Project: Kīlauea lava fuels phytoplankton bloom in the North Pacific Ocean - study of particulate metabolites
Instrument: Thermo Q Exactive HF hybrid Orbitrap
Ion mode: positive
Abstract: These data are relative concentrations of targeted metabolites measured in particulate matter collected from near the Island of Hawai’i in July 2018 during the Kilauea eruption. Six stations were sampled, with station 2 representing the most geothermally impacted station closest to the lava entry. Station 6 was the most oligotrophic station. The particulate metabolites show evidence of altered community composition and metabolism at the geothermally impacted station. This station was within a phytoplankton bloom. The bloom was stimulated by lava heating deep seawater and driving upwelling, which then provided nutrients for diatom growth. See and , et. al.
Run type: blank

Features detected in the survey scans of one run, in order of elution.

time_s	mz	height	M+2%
1065	110.522	5.7e4	-
1065	94.546	5.1e4	-
1065	144.968	4.3e4	-
1066	169.170	5.5e4	-
1066	217.105	7.0e4	-
1066	265.004	3.6e4	-
1067	720.981	3.6e4	-
1067	714.029	5.8e4	-
1067	162.907	3.9e4	-
1068	711.070	2.7e5	-
1068	262.926	5.5e4	-
1068	96.922	3.5e4	-
1069	173.079	5.2e4	-
1069	158.998	3.3e4	-
1070	425.287	1.2e5	-
1070	810.996	4.7e4	-
1070	171.100	3.2e4	-
1070	136.062	1.1e5	-
1071	110.522	4.6e4	-
1072	814.990	4.5e4	-
1072	415.212	3.9e4	-
1072	722.017	5.6e4	-
1072	341.009	4.0e4	-
1073	174.128	5.3e4	-
1073	309.131	3.2e4	-
1074	296.790	4.8e4	-
1074	298.787	4.3e4	-
1075	180.873	1.0e5	-
1075	812.993	5.4e4	-
1075	396.716	4.2e4	86
1075	707.076	3.9e4	-
1075	442.931	3.4e4	-
1076	103.956	4.0e5	-
1076	145.979	1.7e5	-
1076	720.020	1.0e5	-
1076	147.977	7.8e4	-
1076	225.196	7.0e4	-
1076	201.150	5.7e4	-
1076	231.929	5.2e4	-
1076	345.003	5.7e4	-
1076	190.902	4.0e4	-
1077	716.026	1.0e5	-
1077	182.870	3.5e4	-
1077	218.157	5.0e4	-
1077	170.096	2.3e5	-
1077	144.996	4.6e4	-
1079	132.531	1.9e5	-
1079	112.112	1.3e5	-
1079	224.012	1.3e5	-
